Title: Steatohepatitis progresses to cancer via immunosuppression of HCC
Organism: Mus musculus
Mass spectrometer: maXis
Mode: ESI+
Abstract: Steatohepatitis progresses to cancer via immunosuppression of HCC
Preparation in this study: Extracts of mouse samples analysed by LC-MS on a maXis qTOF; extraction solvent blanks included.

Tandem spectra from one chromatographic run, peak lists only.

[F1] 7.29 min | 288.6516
pico 81.0705 intens. 22
pico 86.0976 intens. 35
pico 148.9722 intens. 12
pico 153.9439 intens. 15
pico 184.0746 intens. 100
pico 185.0770 intens. 20
pico 211.9259 intens. 17
pico 233.0807 intens. 15
pico 237.2188 intens. 15
pico 240.0992 intens. 35
pico 241.0978 intens. 12
pico 248.1014 intens. 16
pico 252.1029 intens. 16
pico 252.9578 intens. 16
pico 254.9554 intens. 12
pico 274.0119 intens. 16
pico 279.1226 intens. 17
pico 287.1364 intens. 52

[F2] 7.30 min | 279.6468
pico 79.0550 intens. 15
pico 81.0752 intens. 11
pico 104.1069 intens. 50
pico 113.0006 intens. 15
pico 118.9235 intens. 26
pico 154.9417 intens. 19
pico 163.9547 intens. 14
pico 184.0728 intens. 100
pico 192.9456 intens. 16
pico 192.9830 intens. 11
pico 199.9774 intens. 15
pico 210.9706 intens. 15
pico 216.9795 intens. 23
pico 228.9780 intens. 27
pico 240.0996 intens. 27
pico 252.1431 intens. 12
pico 254.9971 intens. 14
pico 258.0375 intens. 11

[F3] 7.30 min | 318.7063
pico 109.1046 intens. 6
pico 161.0498 intens. 6
pico 239.1548 intens. 6
pico 248.1624 intens. 22
pico 252.1391 intens. 6
pico 257.1630 intens. 10
pico 266.1694 intens. 9
pico 286.6870 intens. 9
pico 287.1850 intens. 9
pico 295.6891 intens. 13
pico 304.6963 intens. 15
pico 306.1736 intens. 10
pico 307.1979 intens. 100
pico 307.6980 intens. 45
pico 308.1992 intens. 8
pico 316.2012 intens. 8
pico 316.7033 intens. 9
pico 318.7064 intens. 8

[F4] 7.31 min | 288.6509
pico 81.0688 intens. 14
pico 86.0985 intens. 14
pico 91.0524 intens. 19
pico 125.0011 intens. 14
pico 139.0085 intens. 17
pico 140.9837 intens. 14
pico 184.0753 intens. 68
pico 185.0289 intens. 15
pico 197.0954 intens. 14
pico 231.0064 intens. 14
pico 233.0723 intens. 19
pico 239.1577 intens. 17
pico 240.0986 intens. 100
pico 254.9989 intens. 15
pico 273.2077 intens. 15
pico 281.1123 intens. 15
pico 282.1037 intens. 16
pico 287.1351 intens. 48

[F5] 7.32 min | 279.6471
pico 81.0717 intens. 22
pico 104.1075 intens. 43
pico 110.9548 intens. 26
pico 135.9221 intens. 21
pico 136.9279 intens. 32
pico 141.0283 intens. 17
pico 154.9434 intens. 32
pico 172.9455 intens. 17
pico 178.0461 intens. 18
pico 180.9644 intens. 28
pico 184.0756 intens. 100
pico 190.9660 intens. 30
pico 198.9721 intens. 46
pico 210.9593 intens. 19
pico 214.9630 intens. 18
pico 237.1857 intens. 27
pico 240.0947 intens. 60
pico 265.1074 intens. 31

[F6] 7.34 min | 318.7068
pico 116.0011 intens. 10
pico 153.0757 intens. 8
pico 193.0710 intens. 8
pico 239.1546 intens. 26
pico 248.1585 intens. 15
pico 255.9816 intens. 8
pico 266.1722 intens. 8
pico 289.9082 intens. 12
pico 296.1850 intens. 10
pico 304.6995 intens. 8
pico 306.1685 intens. 26
pico 307.1973 intens. 100
pico 307.7030 intens. 58
pico 308.2064 intens. 18
pico 311.7177 intens. 8
pico 314.1412 intens. 11
pico 316.2052 intens. 25
pico 316.7059 intens. 8

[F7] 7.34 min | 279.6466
pico 81.0718 intens. 56
pico 91.0574 intens. 49
pico 104.0912 intens. 54
pico 109.0990 intens. 52
pico 118.9182 intens. 44
pico 133.1048 intens. 43
pico 147.1222 intens. 52
pico 162.0139 intens. 49
pico 162.0470 intens. 44
pico 167.0460 intens. 49
pico 184.0724 intens. 100
pico 200.9185 intens. 56
pico 220.0509 intens. 44
pico 235.1079 intens. 48
pico 237.1920 intens. 61
pico 252.1898 intens. 69
pico 254.9951 intens. 43
pico 271.1364 intens. 48

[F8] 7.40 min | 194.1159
pico 91.0586 intens. 7
pico 119.0027 intens. 5
pico 133.0392 intens. 14
pico 134.0977 intens. 6
pico 135.0412 intens. 30
pico 136.0883 intens. 7
pico 149.0157 intens. 10
pico 152.9699 intens. 6
pico 154.9640 intens. 7
pico 166.0588 intens. 6
pico 166.9798 intens. 4
pico 168.9927 intens. 6
pico 170.9399 intens. 5
pico 177.1498 intens. 6
pico 194.1179 intens. 100

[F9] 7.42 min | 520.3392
pico 86.0984 intens. 5
pico 91.0552 intens. 5
pico 104.1074 intens. 34
pico 105.1129 intens. 5
pico 125.0012 intens. 8
pico 146.9813 intens. 12
pico 157.0996 intens. 5
pico 184.0715 intens. 95
pico 185.0757 intens. 12
pico 237.9089 intens. 4
pico 262.1910 intens. 4
pico 313.2690 intens. 7
pico 314.2795 intens. 13
pico 459.2577 intens. 12
pico 502.3245 intens. 5
pico 518.3204 intens. 43
pico 518.3897 intens. 6
pico 520.3429 intens. 100

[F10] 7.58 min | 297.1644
pico 83.0896 intens. 25
pico 95.0871 intens. 45
pico 109.1026 intens. 22
pico 196.9272 intens. 20
pico 237.9929 intens. 32
pico 239.2360 intens. 24
pico 240.0975 intens. 27
pico 256.0020 intens. 28
pico 256.0296 intens. 23
pico 258.0056 intens. 31
pico 266.1544 intens. 17
pico 267.1671 intens. 24
pico 268.1481 intens. 34
pico 272.9890 intens. 19
pico 276.8807 intens. 18
pico 280.3002 intens. 100
pico 281.3081 intens. 33
pico 294.1459 intens. 47

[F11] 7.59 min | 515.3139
pico 86.0973 intens. 13
pico 104.1070 intens. 79
pico 118.9211 intens. 5
pico 146.9814 intens. 16
pico 162.9494 intens. 5
pico 180.9574 intens. 7
pico 184.0748 intens. 7
pico 198.9653 intens. 5
pico 313.2732 intens. 26
pico 314.2758 intens. 5
pico 334.9581 intens. 4
pico 459.1795 intens. 4
pico 459.2487 intens. 100
pico 460.2516 intens. 26
pico 478.2782 intens. 5
pico 478.3300 intens. 15
pico 497.3238 intens. 5
pico 515.3139 intens. 87

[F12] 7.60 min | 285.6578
pico 95.0896 intens. 27
pico 104.1057 intens. 26
pico 112.9990 intens. 29
pico 158.0418 intens. 32
pico 163.0144 intens. 21
pico 180.9578 intens. 27
pico 184.0161 intens. 21
pico 184.0724 intens. 70
pico 198.0779 intens. 40
pico 208.9772 intens. 23
pico 210.9672 intens. 22
pico 228.9744 intens. 40
pico 233.1055 intens. 23
pico 267.8190 intens. 21
pico 268.2957 intens. 100
pico 271.0387 intens. 22
pico 277.1551 intens. 59
pico 281.9720 intens. 40

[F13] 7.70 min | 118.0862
pico 88.0028 intens. 5
pico 118.0857 intens. 100

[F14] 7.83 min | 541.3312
pico 86.0973 intens. 16
pico 104.1066 intens. 67
pico 125.0024 intens. 7
pico 146.9828 intens. 12
pico 180.9608 intens. 8
pico 198.9639 intens. 7
pico 199.9742 intens. 6
pico 292.1236 intens. 6
pico 360.2057 intens. 6
pico 384.1794 intens. 6
pico 395.4824 intens. 7
pico 475.2210 intens. 8
pico 485.2653 intens. 89
pico 486.2671 intens. 27
pico 505.3395 intens. 7
pico 507.2253 intens. 6
pico 539.3180 intens. 56
pico 541.3297 intens. 100

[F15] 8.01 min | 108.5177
pico 77.9991 intens. 19
pico 87.0047 intens. 100
pico 89.9655 intens. 16
pico 96.0211 intens. 31
pico 98.1332 intens. 14

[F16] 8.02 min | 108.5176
pico 77.9988 intens. 16
pico 87.0045 intens. 100
pico 94.0268 intens. 36
pico 105.0118 intens. 30

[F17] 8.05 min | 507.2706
pico 86.0983 intens. 5
pico 104.1078 intens. 26
pico 124.9992 intens. 9
pico 166.0625 intens. 4
pico 176.9919 intens. 16
pico 184.0722 intens. 42
pico 186.0772 intens. 3
pico 195.0024 intens. 29
pico 237.0887 intens. 5
pico 240.0976 intens. 3
pico 290.1162 intens. 3
pico 313.2741 intens. 17
pico 314.2731 intens. 3
pico 339.2836 intens. 3
pico 433.2353 intens. 4
pico 486.8195 intens. 3
pico 487.2981 intens. 4
pico 507.2698 intens. 100

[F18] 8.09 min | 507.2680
pico 75.0611 intens. 11
pico 86.0952 intens. 10
pico 101.0079 intens. 9
pico 107.0832 intens. 9
pico 176.9932 intens. 18
pico 181.0284 intens. 13
pico 184.0718 intens. 64
pico 194.9982 intens. 17
pico 237.0906 intens. 10
pico 269.0193 intens. 10
pico 313.2693 intens. 11
pico 357.2879 intens. 9
pico 415.2233 intens. 16
pico 416.6683 intens. 11
pico 441.5179 intens. 10
pico 489.1279 intens. 8
pico 504.3874 intens. 9
pico 507.2695 intens. 100

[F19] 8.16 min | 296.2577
pico 115.9669 intens. 16
pico 139.9860 intens. 10
pico 151.1562 intens. 12
pico 163.0696 intens. 10
pico 166.9688 intens. 13
pico 203.0467 intens. 15
pico 226.2504 intens. 11
pico 237.2321 intens. 16
pico 246.1601 intens. 19
pico 255.1626 intens. 10
pico 261.2260 intens. 10
pico 272.1749 intens. 12
pico 278.2458 intens. 100
pico 279.2471 intens. 25
pico 280.2302 intens. 10
pico 280.3032 intens. 10
pico 284.1456 intens. 13
pico 296.2557 intens. 51

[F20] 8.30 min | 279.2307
pico 95.0839 intens. 14
pico 99.0818 intens. 17
pico 105.0705 intens. 14
pico 109.0969 intens. 10
pico 121.1018 intens. 21
pico 135.0990 intens. 11
pico 149.0247 intens. 27
pico 179.1485 intens. 14
pico 218.9464 intens. 14
pico 229.1480 intens. 11
pico 239.2317 intens. 18
pico 240.1121 intens. 16
pico 256.0691 intens. 11
pico 256.9519 intens. 11
pico 257.8931 intens. 14
pico 261.2218 intens. 21
pico 268.1482 intens. 19
pico 279.2294 intens. 100

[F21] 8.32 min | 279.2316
pico 149.0130 intens. 62
pico 156.8934 intens. 47
pico 156.9632 intens. 100
pico 161.9637 intens. 45
pico 162.9044 intens. 45
pico 173.1316 intens. 86
pico 175.9980 intens. 48
pico 205.0227 intens. 45
pico 211.9998 intens. 59
pico 214.1256 intens. 57
pico 216.1012 intens. 43
pico 223.1682 intens. 43
pico 224.8989 intens. 50
pico 225.1826 intens. 53
pico 233.9352 intens. 45
pico 234.1749 intens. 50
pico 257.0199 intens. 47
pico 279.2339 intens. 88

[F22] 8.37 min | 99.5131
pico 79.0007 intens. 43
pico 87.0053 intens. 63
pico 90.9473 intens. 22
pico 97.0076 intens. 100

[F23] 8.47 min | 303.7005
pico 105.0685 intens. 31
pico 106.0523 intens. 14
pico 121.1032 intens. 27
pico 133.1038 intens. 14
pico 159.1158 intens. 26
pico 189.1613 intens. 13
pico 195.9658 intens. 15
pico 210.1076 intens. 13
pico 233.1543 intens. 13
pico 281.1983 intens. 15
pico 285.2175 intens. 19
pico 289.6920 intens. 27
pico 291.1691 intens. 89
pico 292.1949 intens. 100
pico 292.6958 intens. 74
pico 300.1794 intens. 19
pico 301.1962 intens. 16
pico 301.6953 intens. 21

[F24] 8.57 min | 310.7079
pico 97.9904 intens. 12
pico 116.0015 intens. 8
pico 205.1413 intens. 8
pico 215.1788 intens. 11
pico 231.1584 intens. 26
pico 240.1624 intens. 65
pico 249.1712 intens. 19
pico 266.1541 intens. 17
pico 287.6933 intens. 24
pico 292.2617 intens. 57
pico 293.2609 intens. 10
pico 296.6975 intens. 9
pico 299.2004 intens. 100
pico 299.7030 intens. 55
pico 300.1990 intens. 14
pico 301.1966 intens. 9
pico 308.2064 intens. 38
pico 308.7056 intens. 23

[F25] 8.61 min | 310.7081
pico 97.9911 intens. 6
pico 163.1500 intens. 5
pico 189.1662 intens. 5
pico 231.1581 intens. 27
pico 233.1648 intens. 5
pico 240.1638 intens. 68
pico 249.1690 intens. 26
pico 275.7733 intens. 5
pico 287.6926 intens. 13
pico 290.1851 intens. 5
pico 292.2620 intens. 7
pico 296.6974 intens. 11
pico 297.1928 intens. 9
pico 299.2002 intens. 100
pico 299.7026 intens. 70
pico 300.2050 intens. 8
pico 308.2042 intens. 28
pico 308.7064 intens. 16

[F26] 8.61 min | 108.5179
pico 83.0000 intens. 31
pico 87.0039 intens. 100
pico 87.0328 intens. 20
pico 89.9093 intens. 23

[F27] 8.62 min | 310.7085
pico 97.9923 intens. 9
pico 116.0043 intens. 5
pico 135.1187 intens. 3
pico 149.1343 intens. 4
pico 231.1571 intens. 11
pico 240.1622 intens. 30
pico 249.1708 intens. 16
pico 258.1743 intens. 6
pico 287.6951 intens. 4
pico 288.1981 intens. 5
pico 296.6947 intens. 5
pico 297.1969 intens. 5
pico 299.2006 intens. 100
pico 299.7017 intens. 47
pico 300.2057 intens. 10
pico 301.1899 intens. 4
pico 308.2065 intens. 22
pico 308.7063 intens. 11

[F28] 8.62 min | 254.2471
pico 79.0531 intens. 6
pico 83.0851 intens. 9
pico 109.1006 intens. 7
pico 113.0902 intens. 6
pico 114.0962 intens. 7
pico 125.1302 intens. 7
pico 150.9640 intens. 7
pico 153.1020 intens. 8
pico 174.1359 intens. 8
pico 197.0347 intens. 7
pico 199.1347 intens. 8
pico 209.1126 intens. 7
pico 209.9843 intens. 8
pico 217.0377 intens. 7
pico 219.2085 intens. 11
pico 236.1533 intens. 7
pico 245.1497 intens. 7
pico 254.2457 intens. 100

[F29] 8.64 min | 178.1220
pico 100.9900 intens. 7
pico 119.0483 intens. 17
pico 131.0041 intens. 11
pico 133.0343 intens. 9
pico 135.9232 intens. 12
pico 137.9253 intens. 9
pico 166.0198 intens. 4
pico 167.0227 intens. 11
pico 178.1199 intens. 100

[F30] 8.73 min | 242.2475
pico 129.0728 intens. 8
pico 131.0018 intens. 7
pico 132.0584 intens. 7
pico 159.1096 intens. 3
pico 177.9482 intens. 7
pico 177.9841 intens. 7
pico 183.0088 intens. 4
pico 191.1136 intens. 5
pico 195.0690 intens. 6
pico 195.0961 intens. 9
pico 200.0245 intens. 5
pico 200.9736 intens. 10
pico 218.9718 intens. 7
pico 220.1421 intens. 5
pico 227.9523 intens. 5
pico 242.2476 intens. 100

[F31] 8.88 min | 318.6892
pico 113.9628 intens. 19
pico 116.9708 intens. 24
pico 123.1144 intens. 17
pico 126.9669 intens. 15
pico 131.9810 intens. 17
pico 133.1003 intens. 44
pico 139.9873 intens. 100
pico 140.9949 intens. 16
pico 141.9811 intens. 37
pico 147.1149 intens. 17
pico 148.1233 intens. 14
pico 154.9897 intens. 21
pico 174.1374 intens. 15
pico 175.1483 intens. 33
pico 206.1681 intens. 16
pico 217.1576 intens. 20
pico 232.1829 intens. 20
pico 307.7160 intens. 17

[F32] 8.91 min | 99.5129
pico 96.0115 intens. 90
pico 97.0098 intens. 97
pico 98.0094 intens. 100

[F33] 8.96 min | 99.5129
pico 87.0019 intens. 35
pico 88.0061 intens. 69
pico 89.0022 intens. 37
pico 96.0101 intens. 87
pico 96.0234 intens. 46
pico 97.0145 intens. 47
pico 98.0073 intens. 100

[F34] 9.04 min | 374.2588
pico 81.0709 intens. 3
pico 95.0878 intens. 4
pico 112.0270 intens. 8
pico 121.0329 intens. 4
pico 131.0005 intens. 7
pico 149.0130 intens. 14
pico 149.1381 intens. 3
pico 161.1375 intens. 2
pico 167.0230 intens. 6
pico 206.1264 intens. 5
pico 243.1429 intens. 6
pico 263.2342 intens. 6
pico 319.1942 intens. 8
pico 337.1997 intens. 16
pico 337.2749 intens. 5
pico 338.2080 intens. 6
pico 339.2171 intens. 4
pico 374.2573 intens. 100

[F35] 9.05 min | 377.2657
pico 95.0846 intens. 1
pico 112.0301 intens. 1
pico 131.0001 intens. 1
pico 149.0144 intens. 1
pico 197.1200 intens. 1
pico 243.1431 intens. 1
pico 335.7302 intens. 1
pico 337.2028 intens. 2
pico 338.2052 intens. 2
pico 374.2487 intens. 1
pico 374.7628 intens. 11
pico 375.2611 intens. 8
pico 375.7611 intens. 2
pico 377.2656 intens. 100

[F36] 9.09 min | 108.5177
pico 87.0131 intens. 85
pico 98.0174 intens. 76
pico 99.0101 intens. 73
pico 106.0152 intens. 100

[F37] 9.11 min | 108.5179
pico 86.0098 intens. 36
pico 87.0035 intens. 100
pico 96.0115 intens. 92
pico 98.0155 intens. 41
pico 98.8683 intens. 11

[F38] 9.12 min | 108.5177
pico 85.0132 intens. 39
pico 86.9930 intens. 30
pico 96.0087 intens. 100
pico 98.0130 intens. 25
pico 106.0148 intens. 24

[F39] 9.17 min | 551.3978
pico 149.0104 intens. 4
pico 197.1183 intens. 9
pico 206.1252 intens. 4
pico 223.0496 intens. 2
pico 243.1449 intens. 4
pico 263.2357 intens. 3
pico 319.1931 intens. 7
pico 320.1971 intens. 2
pico 337.2037 intens. 20
pico 338.2068 intens. 6
pico 374.2571 intens. 100
pico 374.7586 intens. 38
pico 375.2586 intens. 10
pico 375.7586 intens. 3
pico 377.7605 intens. 2
pico 393.2276 intens. 2
pico 394.7671 intens. 3
pico 551.3963 intens. 7

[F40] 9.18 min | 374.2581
pico 81.0716 intens. 2
pico 95.0863 intens. 5
pico 121.0626 intens. 2
pico 121.0997 intens. 3
pico 131.0020 intens. 10
pico 149.0123 intens. 7
pico 175.1529 intens. 2
pico 179.1794 intens. 2
pico 197.1179 intens. 8
pico 206.1260 intens. 8
pico 245.2276 intens. 2
pico 263.2340 intens. 9
pico 319.1934 intens. 6
pico 337.2026 intens. 32
pico 337.2714 intens. 4
pico 338.2107 intens. 6
pico 355.2133 intens. 4
pico 374.2584 intens. 100

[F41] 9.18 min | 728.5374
pico 131.0020 intens. 4
pico 197.1186 intens. 3
pico 206.1249 intens. 4
pico 243.1445 intens. 3
pico 263.2373 intens. 3
pico 319.1942 intens. 6
pico 337.2058 intens. 15
pico 338.2073 intens. 3
pico 374.2584 intens. 64
pico 374.7603 intens. 28
pico 375.2614 intens. 9
pico 376.2591 intens. 2
pico 377.2658 intens. 100
pico 378.2690 intens. 17
pico 551.3969 intens. 37
pico 551.8994 intens. 26
pico 552.3984 intens. 10
pico 552.9032 intens. 2

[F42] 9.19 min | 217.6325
pico 81.0717 intens. 28
pico 91.0529 intens. 4
pico 93.0720 intens. 4
pico 95.0851 intens. 6
pico 109.1025 intens. 8
pico 112.9875 intens. 7
pico 121.0995 intens. 7
pico 131.0005 intens. 38
pico 133.1014 intens. 5
pico 149.0103 intens. 48
pico 151.0207 intens. 5
pico 152.1568 intens. 4
pico 163.1501 intens. 4
pico 167.0227 intens. 24
pico 197.1191 intens. 100
pico 197.2156 intens. 4
pico 206.1235 intens. 90
pico 207.1184 intens. 7

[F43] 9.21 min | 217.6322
pico 81.0709 intens. 15
pico 94.0719 intens. 7
pico 95.0842 intens. 9
pico 121.1025 intens. 6
pico 125.0978 intens. 6
pico 131.0013 intens. 68
pico 149.0108 intens. 53
pico 149.1335 intens. 8
pico 152.1596 intens. 5
pico 165.1625 intens. 8
pico 167.0220 intens. 14
pico 196.9521 intens. 6
pico 197.1198 intens. 100
pico 197.2366 intens. 5
pico 198.1296 intens. 8
pico 202.1150 intens. 5
pico 206.1239 intens. 70
pico 215.1357 intens. 8

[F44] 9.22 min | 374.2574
pico 81.0718 intens. 5
pico 121.0366 intens. 3
pico 121.0677 intens. 4
pico 130.9992 intens. 4
pico 133.0994 intens. 4
pico 138.0903 intens. 6
pico 149.0090 intens. 9
pico 163.1518 intens. 3
pico 169.9989 intens. 3
pico 197.1145 intens. 5
pico 206.1270 intens. 3
pico 263.2357 intens. 5
pico 319.1901 intens. 13
pico 319.7259 intens. 3
pico 337.2033 intens. 28
pico 338.2062 intens. 10
pico 363.9599 intens. 4
pico 374.2571 intens. 100

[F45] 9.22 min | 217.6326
pico 81.0717 intens. 15
pico 93.0687 intens. 6
pico 112.9896 intens. 12
pico 120.9099 intens. 6
pico 131.0011 intens. 30
pico 140.0533 intens. 7
pico 149.0098 intens. 42
pico 153.9332 intens. 9
pico 161.1332 intens. 7
pico 175.1272 intens. 6
pico 175.1474 intens. 16
pico 178.1008 intens. 6
pico 183.1217 intens. 6
pico 196.8819 intens. 10
pico 197.1197 intens. 100
pico 199.1093 intens. 8
pico 206.1233 intens. 86
pico 210.9719 intens. 5

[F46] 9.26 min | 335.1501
pico 140.9844 intens. 21
pico 144.9957 intens. 10
pico 169.0131 intens. 10
pico 174.9890 intens. 9
pico 177.0215 intens. 14
pico 179.0183 intens. 10
pico 183.0271 intens. 9
pico 186.9796 intens. 13
pico 189.0036 intens. 19
pico 190.0122 intens. 12
pico 205.0633 intens. 9
pico 217.0138 intens. 10
pico 224.0397 intens. 12
pico 225.0373 intens. 16
pico 227.0516 intens. 19
pico 279.0898 intens. 28
pico 333.1482 intens. 34
pico 335.1483 intens. 100

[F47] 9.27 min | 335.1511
pico 142.9765 intens. 26
pico 146.9952 intens. 21
pico 153.9881 intens. 24
pico 169.0119 intens. 42
pico 174.9927 intens. 39
pico 189.0029 intens. 100
pico 191.0066 intens. 37
pico 197.0096 intens. 26
pico 199.0270 intens. 31
pico 203.0236 intens. 24
pico 225.0396 intens. 34
pico 226.0466 intens. 28
pico 243.0508 intens. 30
pico 279.0890 intens. 30
pico 318.2812 intens. 31
pico 331.1243 intens. 24
pico 333.1516 intens. 67
pico 335.1494 intens. 59

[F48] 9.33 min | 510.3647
pico 81.0679 intens. 7
pico 85.0310 intens. 7
pico 123.1195 intens. 8
pico 135.1174 intens. 8
pico 142.0266 intens. 100
pico 177.1571 intens. 10
pico 182.1994 intens. 7
pico 203.1804 intens. 10
pico 214.1267 intens. 7
pico 249.1178 intens. 7
pico 341.3000 intens. 24
pico 365.3207 intens. 35
pico 369.3510 intens. 46
pico 370.3564 intens. 8
pico 490.3888 intens. 6
pico 492.3386 intens. 11
pico 507.4425 intens. 10
pico 510.3588 intens. 39

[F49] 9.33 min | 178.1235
pico 81.0715 intens. 7
pico 104.0529 intens. 5
pico 109.9688 intens. 6
pico 119.0489 intens. 16
pico 137.9403 intens. 6
pico 149.0111 intens. 12
pico 153.9404 intens. 7
pico 158.9675 intens. 5
pico 167.0186 intens. 6
pico 178.1241 intens. 100

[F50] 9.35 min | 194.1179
pico 77.0087 intens. 9
pico 80.9474 intens. 9
pico 125.9624 intens. 9
pico 135.0474 intens. 32
pico 151.9497 intens. 10
pico 155.9842 intens. 4
pico 173.0493 intens. 15
pico 194.1150 intens. 100

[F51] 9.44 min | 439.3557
pico 86.0977 intens. 7
pico 129.9971 intens. 7
pico 133.0994 intens. 11
pico 149.1344 intens. 9
pico 155.1479 intens. 7
pico 177.0930 intens. 10
pico 189.1617 intens. 15
pico 191.1793 intens. 30
pico 192.1792 intens. 7
pico 201.1626 intens. 15
pico 203.1788 intens. 21
pico 249.1887 intens. 17
pico 298.2747 intens. 9
pico 300.2589 intens. 7
pico 394.3665 intens. 8
pico 427.8083 intens. 7
pico 437.1991 intens. 8
pico 439.3574 intens. 100

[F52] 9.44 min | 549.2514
pico 104.1085 intens. 27
pico 117.9611 intens. 8
pico 170.1542 intens. 13
pico 184.0765 intens. 31
pico 288.2001 intens. 9
pico 318.6728 intens. 8
pico 322.1126 intens. 8
pico 413.3198 intens. 9
pico 422.2445 intens. 12
pico 433.2029 intens. 14
pico 447.2247 intens. 9
pico 461.1952 intens. 11
pico 463.2665 intens. 9
pico 522.2495 intens. 8
pico 526.9824 intens. 9
pico 534.3947 intens. 9
pico 547.3068 intens. 14
pico 549.2463 intens. 100

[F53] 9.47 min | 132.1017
pico 86.0973 intens. 100
pico 87.0991 intens. 7
pico 100.0157 intens. 12
pico 103.9494 intens. 6
pico 105.9329 intens. 5
pico 106.0132 intens. 15
pico 109.0191 intens. 7
pico 120.9650 intens. 6
pico 121.0252 intens. 22
pico 121.9645 intens. 7
pico 132.0992 intens. 67

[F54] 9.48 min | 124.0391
pico 122.0200 intens. 5
pico 124.0386 intens. 100

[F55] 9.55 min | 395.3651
pico 133.0972 intens. 12
pico 135.0804 intens. 12
pico 137.1340 intens. 12
pico 144.9631 intens. 11
pico 145.0985 intens. 11
pico 155.0055 intens. 23
pico 195.1230 intens. 11
pico 249.2620 intens. 12
pico 254.0967 intens. 11
pico 287.1203 intens. 12
pico 287.2687 intens. 12
pico 311.1912 intens. 15
pico 312.1974 intens. 16
pico 329.1979 intens. 27
pico 371.3383 intens. 12
pico 386.9649 intens. 11
pico 393.3356 intens. 20
pico 395.3664 intens. 100

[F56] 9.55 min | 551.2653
pico 88.0387 intens. 8
pico 193.1090 intens. 7
pico 207.1746 intens. 8
pico 209.0076 intens. 8
pico 265.1751 intens. 7
pico 299.1945 intens. 9
pico 369.3397 intens. 17
pico 388.2779 intens. 8
pico 423.2538 intens. 9
pico 425.0440 intens. 7
pico 426.3128 intens. 7
pico 435.2180 intens. 12
pico 507.1583 intens. 8
pico 507.6765 intens. 7
pico 523.2733 intens. 14
pico 548.4422 intens. 9
pico 549.5149 intens. 8
pico 551.2672 intens. 100

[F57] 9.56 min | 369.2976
pico 86.0958 intens. 8
pico 121.1008 intens. 7
pico 131.1157 intens. 7
pico 132.1019 intens. 9
pico 148.0529 intens. 7
pico 180.1023 intens. 8
pico 184.8881 intens. 8
pico 214.8978 intens. 8
pico 252.8934 intens. 7
pico 270.0751 intens. 8
pico 300.0392 intens. 8
pico 311.2896 intens. 14
pico 323.3140 intens. 7
pico 326.1718 intens. 8
pico 326.1899 intens. 8
pico 360.8750 intens. 7
pico 367.3224 intens. 12
pico 369.2953 intens. 100

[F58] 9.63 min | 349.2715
pico 112.0288 intens. 6
pico 130.9996 intens. 10
pico 147.0986 intens. 3
pico 159.9698 intens. 3
pico 170.0189 intens. 3
pico 173.0952 intens. 3
pico 223.0231 intens. 2
pico 273.1245 intens. 4
pico 291.1302 intens. 2
pico 310.7754 intens. 3
pico 313.2044 intens. 3
pico 313.2709 intens. 5
pico 315.7430 intens. 5
pico 329.2541 intens. 5
pico 331.2123 intens. 4
pico 332.2201 intens. 4
pico 337.2054 intens. 4
pico 349.2699 intens. 100

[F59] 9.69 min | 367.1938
pico 105.0703 intens. 8
pico 151.0477 intens. 11
pico 165.0151 intens. 7
pico 235.0643 intens. 10
pico 236.1225 intens. 7
pico 242.0733 intens. 7
pico 249.1768 intens. 9
pico 306.2845 intens. 7
pico 311.2959 intens. 18
pico 317.9539 intens. 7
pico 329.2487 intens. 10
pico 333.1905 intens. 11
pico 338.2479 intens. 8
pico 344.6877 intens. 9
pico 345.6649 intens. 17
pico 365.1333 intens. 18
pico 365.3881 intens. 9
pico 367.1920 intens. 100

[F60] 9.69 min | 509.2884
pico 137.0587 intens. 18
pico 142.0240 intens. 17
pico 147.1136 intens. 14
pico 164.9957 intens. 11
pico 180.9272 intens. 11
pico 218.9409 intens. 10
pico 288.1021 intens. 10
pico 335.1901 intens. 10
pico 370.3536 intens. 14
pico 373.2129 intens. 13
pico 399.2661 intens. 12
pico 446.6542 intens. 10
pico 460.0381 intens. 13
pico 506.9795 intens. 11
pico 507.2339 intens. 13
pico 507.2996 intens. 14
pico 507.4082 intens. 11
pico 509.2875 intens. 100

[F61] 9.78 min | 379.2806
pico 112.0298 intens. 12
pico 123.0423 intens. 8
pico 159.9935 intens. 7
pico 204.0697 intens. 7
pico 211.0660 intens. 7
pico 214.0281 intens. 8
pico 258.0781 intens. 6
pico 262.1320 intens. 6
pico 277.9244 intens. 7
pico 298.8691 intens. 11
pico 343.1890 intens. 12
pico 350.8837 intens. 6
pico 356.1526 intens. 7
pico 357.7130 intens. 12
pico 361.2039 intens. 10
pico 377.2661 intens. 19
pico 377.2995 intens. 8
pico 379.2789 intens. 100

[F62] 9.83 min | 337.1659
pico 142.9767 intens. 12
pico 142.9954 intens. 15
pico 157.0230 intens. 10
pico 176.9877 intens. 11
pico 177.0171 intens. 12
pico 179.0373 intens. 8
pico 185.0080 intens. 15
pico 191.0008 intens. 17
pico 225.0388 intens. 18
pico 239.0472 intens. 13
pico 243.0616 intens. 9
pico 250.1453 intens. 10
pico 255.0970 intens. 8
pico 292.2603 intens. 26
pico 333.1410 intens. 11
pico 335.1602 intens. 17
pico 335.2345 intens. 10
pico 337.1691 intens. 100

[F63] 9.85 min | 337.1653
pico 131.0009 intens. 7
pico 155.0029 intens. 8
pico 164.9963 intens. 8
pico 166.9973 intens. 10
pico 167.0361 intens. 9
pico 169.0082 intens. 9
pico 174.9893 intens. 14
pico 176.9866 intens. 9
pico 189.0047 intens. 31
pico 199.0002 intens. 16
pico 199.0269 intens. 9
pico 209.0077 intens. 7
pico 225.0398 intens. 16
pico 239.0552 intens. 14
pico 319.1921 intens. 8
pico 335.1619 intens. 23
pico 335.2493 intens. 8
pico 337.1640 intens. 100

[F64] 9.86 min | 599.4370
pico 89.0556 intens. 2
pico 189.0883 intens. 2
pico 221.1504 intens. 2
pico 266.1754 intens. 3
pico 308.0237 intens. 2
pico 319.1946 intens. 27
pico 320.1967 intens. 10
pico 325.2091 intens. 3
pico 337.2041 intens. 100
pico 337.6876 intens. 2
pico 338.2052 intens. 17
pico 339.2090 intens. 4
pico 355.2132 intens. 11
pico 419.2962 intens. 5
pico 536.3490 intens. 3
pico 597.3690 intens. 2
pico 597.4451 intens. 3
pico 599.4329 intens. 17

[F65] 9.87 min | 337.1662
pico 131.0004 intens. 7
pico 140.9822 intens. 8
pico 152.9966 intens. 9
pico 165.0199 intens. 8
pico 167.0020 intens. 7
pico 169.0152 intens. 8
pico 174.9862 intens. 13
pico 184.9849 intens. 13
pico 189.0053 intens. 32
pico 193.0270 intens. 8
pico 195.0710 intens. 9
pico 198.9949 intens. 7
pico 203.0228 intens. 8
pico 205.0201 intens. 9
pico 217.0295 intens. 9
pico 253.0705 intens. 11
pico 335.1434 intens. 8
pico 337.1638 intens. 100

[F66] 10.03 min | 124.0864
pico 115.9631 intens. 9
pico 124.0856 intens. 100

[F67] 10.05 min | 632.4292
pico 137.0591 intens. 4
pico 168.9857 intens. 1
pico 173.0201 intens. 2
pico 175.1533 intens. 2
pico 198.0517 intens. 4
pico 216.0618 intens. 100
pico 217.0653 intens. 2
pico 218.0710 intens. 2
pico 247.0237 intens. 1
pico 279.2301 intens. 2
pico 417.3687 intens. 2
pico 532.6562 intens. 1
pico 573.2808 intens. 1
pico 576.4792 intens. 3
pico 620.9622 intens. 1
pico 629.4494 intens. 2
pico 630.5572 intens. 1
pico 632.4380 intens. 5

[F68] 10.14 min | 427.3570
pico 135.0797 intens. 8
pico 147.1227 intens. 8
pico 149.0948 intens. 8
pico 149.1306 intens. 10
pico 163.1104 intens. 28
pico 165.0897 intens. 100
pico 177.0903 intens. 8
pico 191.1042 intens. 21
pico 201.1236 intens. 13
pico 203.1457 intens. 10
pico 205.1208 intens. 21
pico 229.2017 intens. 9
pico 247.0973 intens. 22
pico 302.9573 intens. 9
pico 345.2927 intens. 9
pico 409.3421 intens. 8
pico 425.2815 intens. 9
pico 427.3622 intens. 86

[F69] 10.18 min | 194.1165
pico 135.0444 intens. 22
pico 157.0155 intens. 4
pico 173.1081 intens. 7
pico 176.0823 intens. 8
pico 178.0719 intens. 8
pico 194.1153 intens. 100

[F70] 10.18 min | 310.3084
pico 81.0688 intens. 7
pico 95.0221 intens. 8
pico 97.1030 intens. 8
pico 98.0629 intens. 7
pico 112.1210 intens. 6
pico 130.0482 intens. 6
pico 200.9163 intens. 8
pico 207.1488 intens. 6
pico 219.8592 intens. 6
pico 227.9278 intens. 6
pico 240.2280 intens. 7
pico 254.2455 intens. 6
pico 262.9371 intens. 6
pico 288.1100 intens. 6
pico 307.1938 intens. 9
pico 308.1064 intens. 8
pico 308.2911 intens. 68
pico 310.3094 intens. 100

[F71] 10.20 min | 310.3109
pico 86.0598 intens. 6
pico 98.0620 intens. 8
pico 107.9640 intens. 5
pico 121.0947 intens. 6
pico 149.1292 intens. 6
pico 154.1238 intens. 18
pico 168.1346 intens. 4
pico 170.1540 intens. 5
pico 185.1107 intens. 6
pico 199.1829 intens. 4
pico 201.1115 intens. 6
pico 212.1998 intens. 7
pico 213.1146 intens. 5
pico 225.9637 intens. 4
pico 265.2498 intens. 5
pico 308.2016 intens. 6
pico 308.2964 intens. 100
pico 310.3105 intens. 73

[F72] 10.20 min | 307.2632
pico 83.0893 intens. 71
pico 107.9678 intens. 100
pico 140.1072 intens. 53
pico 145.1016 intens. 61
pico 149.0241 intens. 45
pico 151.0987 intens. 49
pico 151.1477 intens. 90
pico 152.1095 intens. 61
pico 154.1222 intens. 63
pico 167.1397 intens. 41
pico 184.8865 intens. 45
pico 202.8894 intens. 47
pico 209.1501 intens. 51
pico 237.1487 intens. 49
pico 243.9226 intens. 61
pico 266.2560 intens. 90
pico 274.1027 intens. 61
pico 305.1578 intens. 96

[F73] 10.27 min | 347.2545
pico 81.0714 intens. 10
pico 88.1095 intens. 11
pico 123.1215 intens. 8
pico 127.0760 intens. 9
pico 133.1044 intens. 8
pico 173.1315 intens. 8
pico 204.1787 intens. 10
pico 205.0505 intens. 7
pico 228.1235 intens. 12
pico 234.1556 intens. 9
pico 240.2257 intens. 7
pico 277.8892 intens. 10
pico 278.2230 intens. 8
pico 278.8717 intens. 7
pico 299.2542 intens. 8
pico 313.7002 intens. 9
pico 320.8047 intens. 9
pico 347.2516 intens. 100

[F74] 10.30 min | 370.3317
pico 86.0969 intens. 26
pico 87.0985 intens. 8
pico 93.0718 intens. 9
pico 109.1003 intens. 5
pico 123.0422 intens. 6
pico 127.0780 intens. 6
pico 132.1003 intens. 100
pico 247.0294 intens. 8
pico 251.0932 intens. 7
pico 295.1099 intens. 5
pico 324.3292 intens. 14
pico 333.8249 intens. 5
pico 346.2261 intens. 5
pico 352.2623 intens. 7
pico 352.3336 intens. 6
pico 364.8011 intens. 8
pico 368.3111 intens. 9
pico 370.3274 intens. 63
